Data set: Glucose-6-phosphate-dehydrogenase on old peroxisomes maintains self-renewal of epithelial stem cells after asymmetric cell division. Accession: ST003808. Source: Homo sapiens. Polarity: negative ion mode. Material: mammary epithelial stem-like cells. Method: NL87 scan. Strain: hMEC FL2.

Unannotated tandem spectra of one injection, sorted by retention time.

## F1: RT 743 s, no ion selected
755.400[16] | 788.400[100] | 789.500[73] | 790.200[14] | 791.300[12] | 792.800[18] | 814.700[41] | 816.400[23] | 838.200[14] | 841.400[17]

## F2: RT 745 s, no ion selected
705.800[8] | 718.900[8] | 755.100[8] | 761.600[16] | 788.500[100] | 789.500[52] | 791.100[12] | 814.600[13] | 815.400[9] | 816.500[10]

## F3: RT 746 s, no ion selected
753.700[14] | 786.600[23] | 788.400[100] | 789.500[62] | 790.500[21] | 791.700[15] | 814.600[27] | 815.400[20] | 815.800[21] | 840.100[17]

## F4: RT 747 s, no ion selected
735.800[14] | 786.400[16] | 788.500[100] | 789.500[65] | 790.600[32] | 814.700[27] | 844.200[14] | 870.100[14] | 876.400[14] | 890.500[14]

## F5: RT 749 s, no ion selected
753.600[13] | 754.500[13] | 786.300[10] | 788.500[100] | 789.500[77] | 790.700[28] | 803.300[12] | 814.100[12] | 815.000[13] | 815.700[13]

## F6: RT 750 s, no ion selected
753.100[23] | 760.100[25] | 788.600[100] | 789.600[65] | 790.600[27] | 791.700[27] | 814.700[25] | 815.600[18] | 831.800[26] | 892.800[17]

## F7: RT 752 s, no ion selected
779.000[15] | 788.400[100] | 789.400[56] | 791.200[23] | 802.000[15] | 813.300[18] | 815.000[22] | 840.000[23] | 841.700[21] | 910.600[15]

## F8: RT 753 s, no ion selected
760.000[30] | 775.900[21] | 788.300[100] | 789.700[75] | 790.400[21] | 791.200[20] | 814.600[25] | 816.100[33] | 840.600[19] | 879.200[18]

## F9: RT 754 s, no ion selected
703.500[20] | 753.400[26] | 754.700[27] | 765.700[20] | 772.200[20] | 788.500[100] | 809.400[20] | 815.700[34] | 831.400[20] | 897.100[20]

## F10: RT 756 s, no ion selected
770.400[27] | 788.100[100] | 788.700[80] | 789.600[45] | 790.300[37] | 793.500[27] | 814.500[34] | 882.700[49] | 892.900[27] | 899.400[28]

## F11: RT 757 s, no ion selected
786.700[37] | 788.200[43] | 788.600[40] | 789.600[100] | 790.100[45] | 790.800[36] | 814.600[33] | 818.700[44] | 881.000[30] | 893.900[30]

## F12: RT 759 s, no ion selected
755.900[54] | 770.800[47] | 784.200[66] | 787.100[60] | 788.200[100] | 789.100[95] | 789.700[77] | 814.100[54] | 814.700[79] | 869.900[47]
